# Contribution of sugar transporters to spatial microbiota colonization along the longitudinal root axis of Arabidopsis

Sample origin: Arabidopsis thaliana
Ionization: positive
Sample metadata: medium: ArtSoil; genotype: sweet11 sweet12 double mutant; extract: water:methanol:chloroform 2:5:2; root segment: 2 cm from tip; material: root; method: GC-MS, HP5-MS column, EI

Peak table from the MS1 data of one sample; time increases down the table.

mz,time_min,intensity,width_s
218.1,13.85,3.9e3,3
245.1,13.85,2.9e3,2
156.0,13.85,2.3e3,3
186.0,13.85,2.0e3,3
246.1,13.85,1.9e3,2
302.1,13.85,1.3e4,4
172.1,13.85,5.0e3,4
89.0,13.85,4.7e3,4
227.1,13.85,3.1e3,4
154.0,13.85,2.3e3,3
228.0,13.85,2.0e3,4
146.1,13.86,4.2e3,2
204.1,13.87,1.5e4,2
206.1,13.88,2.6e3,3
191.0,13.88,7.1e3,4
145.0,13.88,4.5e3,3
163.0,13.88,2.3e3,3
345.0,13.88,2.1e3,2
252.9,13.88,1.9e3,2
325.0,13.89,1.6e4,2
327.0,13.89,1.0e4,2
296.1,13.89,6.3e3,2
461.0,13.89,5.1e3,2
477.0,13.89,5.1e3,2
279.0,13.89,4.6e3,2
297.0,13.89,4.2e3,2
248.9,13.89,3.9e3,2
87.0,13.89,3.6e3,3
414.0,13.89,2.5e3,2
385.9,13.89,2.4e3,2
310.9,13.89,2.3e3,2
382.9,13.89,2.0e3,2
192.0,13.89,2.0e3,2
323.0,13.89,1.9e3,2
459.0,13.89,1.5e4,2
475.0,13.89,1.4e4,2
415.1,13.89,8.0e3,2
205.1,13.89,7.0e3,3
265.0,13.89,6.5e3,2
489.1,13.89,6.0e3,2
413.0,13.89,5.4e3,2
384.9,13.89,5.4e3,2
339.0,13.89,4.8e3,2
399.0,13.89,4.2e3,2
193.0,13.89,3.9e3,3
251.0,13.89,3.8e3,2
386.9,13.89,3.2e3,2
417.0,13.89,2.5e3,2
266.0,13.89,2.3e3,2
491.1,13.89,2.3e3,2
473.0,13.89,2.3e3,2
444.9,13.89,2.1e3,2
490.1,13.90,3.2e3,2
118.0,13.91,3.4e3,3
299.0,13.92,3.8e3,2
246.1,13.92,2.9e3,2
270.0,13.93,2.2e3,2
305.0,13.93,1.9e3,2
140.0,13.94,2.0e3,2
146.1,13.94,4.3e3,3
392.1,13.95,3.2e3,2
343.1,13.96,2.1e3,2
199.0,13.96,1.9e3,6
142.1,13.97,7.3e3,3
174.1,13.97,4.3e3,2
217.1,13.97,1.2e4,4
203.1,13.97,2.1e3,2
218.0,13.98,3.5e3,4
157.0,13.99,5.9e3,2
256.1,13.99,3.5e3,2
117.0,14.00,8.7e3,3
292.1,14.00,4.1e3,2
333.1,14.00,6.3e3,2
219.0,14.00,3.3e3,4
116.0,14.00,3.0e3,3
171.0,14.00,2.4e3,3
334.1,14.00,2.4e3,2
99.0,14.00,2.0e3,3
231.1,14.01,8.9e3,2
229.1,14.01,4.5e3,2
150.0,14.01,2.8e3,3
168.9,14.01,2.0e3,3
201.0,14.01,1.9e3,2
133.0,14.01,1.4e4,2
221.1,14.01,1.2e4,2
67.0,14.01,6.0e3,2
319.1,14.01,5.0e3,2
303.1,14.01,4.7e3,2
115.0,14.01,4.6e3,2
185.0,14.01,4.6e3,2
184.0,14.01,4.0e3,3
392.1,14.01,3.3e3,2
163.0,14.01,2.5e3,2
245.0,14.01,2.5e3,3
141.0,14.01,2.3e3,2
111.0,14.01,2.2e3,2
145.0,14.01,1.9e3,4
183.0,14.01,1.5e4,2
257.0,14.01,1.5e4,2
305.1,14.01,1.4e4,2
129.1,14.01,1.1e4,2
143.0,14.01,5.6e3,2
72.1,14.01,5.4e3,3
285.1,14.01,5.4e3,2
189.0,14.01,3.7e3,4
215.1,14.01,3.6e3,2
190.0,14.01,3.2e3,2
331.0,14.01,2.2e3,2
301.0,14.02,3.8e3,2
291.1,14.02,2.0e3,2
242.2,14.07,2.3e3,2
129.0,14.08,6.8e3,2
160.1,14.08,5.4e3,2
201.0,14.08,2.0e3,2
117.0,14.09,1.7e4,4
285.2,14.09,1.7e4,2
132.0,14.09,7.7e3,2
145.0,14.09,4.6e3,2
217.1,14.10,1.2e4,2
218.1,14.10,4.3e3,3
119.0,14.10,3.8e3,3
193.0,14.10,2.4e3,3
178.0,14.11,2.0e3,3
194.1,14.11,4.5e3,3
191.0,14.11,3.9e3,4
118.1,14.11,1.4e4,3
209.1,14.11,1.2e4,2
224.1,14.11,1.0e4,3
179.0,14.11,3.2e3,2
231.0,14.11,2.3e3,3
305.1,14.12,2.5e3,3
219.1,14.12,3.3e3,3
333.1,14.12,7.9e3,2
292.1,14.13,7.7e3,2
293.1,14.13,2.6e3,2
174.1,14.20,5.4e3,2
379.1,14.27,2.3e3,2
191.0,14.28,5.7e3,4
204.1,14.28,6.2e3,3
218.1,14.28,4.9e3,4
156.0,14.28,2.5e3,3
113.0,14.28,2.1e3,3
228.0,14.28,1.9e3,2
230.0,14.28,1.9e3,3
129.0,14.29,1.6e4,3
133.0,14.29,1.6e4,3
217.1,14.29,1.3e4,4
103.0,14.29,1.1e4,7
117.0,14.29,9.6e3,3
89.0,14.29,7.8e3,2
101.0,14.29,5.3e3,3
172.1,14.29,4.0e3,2
200.0,14.29,2.5e3,2
214.0,14.29,2.3e3,2
244.1,14.29,2.2e3,6
261.0,14.29,2.1e3,2
332.1,14.29,2.0e3,2
288.1,14.29,2.0e3,2
216.0,14.29,1.9e3,3
231.1,14.29,7.5e3,2
143.0,14.29,6.1e3,3
189.0,14.29,4.9e3,4
205.1,14.29,4.7e3,3
116.0,14.29,4.5e3,3
176.0,14.29,3.4e3,2
163.0,14.29,2.5e3,3
215.0,14.29,2.4e3,3
258.0,14.29,2.4e3,2
190.0,14.29,2.1e3,3
128.0,14.30,2.2e3,4
275.1,14.32,2.2e3,3
211.0,14.33,2.2e3,2
335.1,14.35,6.7e3,2
336.1,14.35,2.6e3,2
243.1,14.35,3.5e3,4
347.1,14.35,2.3e3,3
83.0,14.35,2.2e3,6
257.0,14.35,2.8e3,6
279.1,14.37,4.6e3,2
192.0,14.37,2.4e3,3
281.0,14.38,4.1e3,2
221.1,14.39,1.2e4,2
295.1,14.39,4.6e3,2
369.1,14.39,2.4e3,2
159.0,14.39,2.7e3,3
242.0,14.39,4.1e3,2
175.0,14.39,2.9e3,2
271.1,14.39,2.7e3,2
262.1,14.40,2.0e3,2
219.1,14.40,4.3e3,9
345.1,14.41,2.9e3,3
253.0,14.43,4.6e3,2
389.0,14.43,2.7e3,2
135.0,14.43,2.8e3,3
195.0,14.43,2.5e3,2
156.0,14.43,1.5e4,2
406.1,14.43,1.2e4,2
343.0,14.43,7.1e3,2
407.1,14.43,6.1e3,2
249.0,14.43,4.8e3,2
344.0,14.43,2.8e3,2
311.0,14.43,2.5e3,3
250.9,14.43,2.1e3,2
228.1,14.44,6.5e3,2
229.0,14.44,2.0e3,2
213.0,14.44,3.4e3,2
241.1,14.46,2.6e3,2
179.0,14.48,4.2e3,2
157.0,14.50,1.0e4,2
316.1,14.50,7.6e3,2
245.1,14.50,4.0e3,2
246.1,14.50,2.0e3,3
173.0,14.51,1.2e4,2
242.0,14.53,2.2e3,2
172.1,14.53,3.0e3,3
202.0,14.53,1.9e3,3
277.1,14.53,7.0e3,2
364.1,14.54,4.4e3,2
263.0,14.54,2.0e3,2
305.1,14.59,1.4e4,2
129.0,14.59,1.4e4,2
365.1,14.59,8.0e3,2
345.1,14.59,3.6e3,2
301.1,14.59,3.4e3,2
163.0,14.59,3.3e3,3
233.0,14.59,2.7e3,2
177.0,14.59,2.0e3,3
247.1,14.59,1.7e4,2
220.1,14.59,7.9e3,2
277.1,14.59,7.2e3,3
229.1,14.59,5.3e3,2
221.1,14.59,4.8e3,3
135.0,14.59,3.4e3,3
375.1,14.59,3.1e3,2
361.1,14.59,2.9e3,2
169.0,14.59,2.8e3,2
197.0,14.59,2.8e3,2
191.1,14.59,1.2e4,2
159.0,14.59,1.1e4,2
319.1,14.59,9.9e3,2
276.1,14.59,8.7e3,2
143.0,14.59,8.5e3,2
89.0,14.59,6.8e3,3
435.2,14.59,6.2e3,2
200.1,14.59,5.2e3,2
271.0,14.59,3.2e3,2
119.0,14.59,2.7e3,3
291.1,14.59,2.4e3,3
156.0,14.59,2.2e3,2
272.0,14.59,2.1e3,2
269.0,14.59,1.9e3,2
72.1,14.60,1.8e4,2
204.1,14.60,1.8e4,2
132.0,14.60,1.4e4,2
99.0,14.60,1.4e4,2
116.0,14.60,1.3e4,2
101.0,14.60,1.2e4,2
259.1,14.60,1.2e4,2
102.0,14.60,1.0e4,2
158.0,14.60,9.7e3,2
203.1,14.60,9.6e3,2
246.1,14.60,9.3e3,2
115.0,14.60,9.1e3,2
242.1,14.60,9.0e3,2
260.1,14.60,7.5e3,2
215.1,14.60,7.4e3,2
289.1,14.60,7.0e3,2
186.1,14.60,6.6e3,2
175.0,14.60,6.5e3,2
86.0,14.60,6.4e3,2
302.1,14.60,6.4e3,2
315.1,14.60,6.3e3,2
257.1,14.60,6.2e3,2
230.1,14.60,5.1e3,2
216.1,14.60,4.5e3,2
85.0,14.60,4.4e3,2
141.0,14.60,4.2e3,2
304.1,14.60,4.2e3,2
160.0,14.60,4.2e3,2
142.0,14.60,3.7e3,8
114.0,14.60,3.7e3,2
155.0,14.60,3.5e3,2
199.0,14.60,3.5e3,2
285.0,14.60,3.5e3,2
87.0,14.60,3.4e3,2
198.0,14.60,3.3e3,2
144.0,14.60,3.3e3,2
406.1,14.60,3.3e3,2
118.0,14.60,3.2e3,3
145.0,14.60,3.1e3,2
228.0,14.60,3.1e3,2
214.0,14.60,3.1e3,2
241.0,14.60,3.1e3,2
71.0,14.60,3.1e3,2
113.0,14.60,2.9e3,3
208.0,14.60,2.8e3,2
227.0,14.60,2.5e3,2
161.0,14.60,2.4e3,2
341.1,14.60,2.4e3,2
176.0,14.60,2.2e3,2
202.1,14.60,1.7e4,2
303.1,14.60,1.1e4,2
318.1,14.60,9.0e3,2
288.1,14.60,8.3e3,2
329.1,14.60,6.3e3,2
84.0,14.60,6.2e3,2
231.1,14.60,6.2e3,2
314.1,14.60,4.7e3,2
70.0,14.60,4.6e3,2
185.0,14.60,3.5e3,2
213.0,14.60,3.3e3,2
232.1,14.60,2.4e3,2
273.1,14.60,2.4e3,2
286.0,14.60,2.1e3,2
170.0,14.60,1.9e3,2
364.2,14.61,3.6e3,2
403.2,14.64,7.2e3,2
503.3,14.64,6.7e3,2
504.2,14.64,3.6e3,2
505.2,14.64,2.0e3,2
160.0,14.65,3.0e3,2
303.1,14.67,4.4e3,2
435.2,14.68,2.8e3,2
317.0,14.68,2.6e3,3
361.1,14.68,2.4e3,2
345.1,14.68,2.5e3,3
271.1,14.68,2.4e3,3
295.1,14.70,1.1e4,2
98.0,14.74,3.2e3,3
169.0,14.75,1.1e4,2
271.1,14.75,5.5e3,2
257.1,14.75,5.3e3,2
61.0,14.75,4.6e3,3
81.0,14.75,3.0e3,3
237.0,14.75,3.0e3,2
284.1,14.75,2.4e3,2
408.2,14.75,2.0e3,2
279.1,14.75,1.8e4,2
332.2,14.75,1.7e4,2
256.1,14.75,1.5e4,2
331.1,14.75,1.3e4,2
228.1,14.75,1.1e4,2
188.1,14.75,9.2e3,3
82.0,14.75,9.1e3,2
187.1,14.75,8.8e3,2
126.0,14.75,8.3e3,4
99.0,14.75,8.2e3,3
248.1,14.75,7.6e3,2
170.0,14.75,7.4e3,2
86.0,14.75,7.0e3,3
389.2,14.75,6.5e3,2
168.1,14.75,6.1e3,3
67.0,14.75,5.2e3,3
393.1,14.75,5.2e3,2
342.1,14.75,4.9e3,2
71.1,14.75,4.6e3,3
335.1,14.75,3.7e3,2
258.1,14.75,3.6e3,3
182.0,14.75,3.0e3,2
314.1,14.75,2.9e3,2
405.1,14.75,2.5e3,2
348.1,14.75,2.5e3,2
245.1,14.75,1.8e4,2
83.0,14.75,1.8e4,3
202.1,14.75,1.8e4,2
128.1,14.75,1.7e4,2
247.1,14.75,1.7e4,2
344.2,14.75,1.7e4,2
115.0,14.75,1.7e4,2
127.0,14.75,1.7e4,36
302.1,14.75,1.5e4,2
265.1,14.75,1.4e4,2
132.1,14.75,1.4e4,3
235.1,14.75,1.3e4,2
268.1,14.75,1.3e4,2
390.2,14.75,1.2e4,2
345.2,14.75,1.1e4,2
260.1,14.75,1.1e4,2
242.1,14.75,1.1e4,2
113.0,14.75,1.0e4,2
259.1,14.75,9.5e3,2
330.1,14.75,9.4e3,2
448.2,14.75,9.1e3,2
144.1,14.75,8.7e3,2
88.0,14.75,8.5e3,2
209.1,14.75,8.3e3,2
214.1,14.75,8.2e3,2
87.0,14.75,7.8e3,2
336.1,14.75,7.3e3,2
151.0,14.75,7.2e3,2
334.2,14.75,7.2e3,3
554.4,14.75,6.7e3,2
303.1,14.75,6.5e3,2
155.1,14.75,6.4e3,2
84.0,14.75,6.3e3,3
359.1,14.75,6.0e3,2
85.0,14.75,5.9e3,3
168.0,14.75,5.7e3,3
432.2,14.75,5.6e3,3
346.1,14.75,5.6e3,2
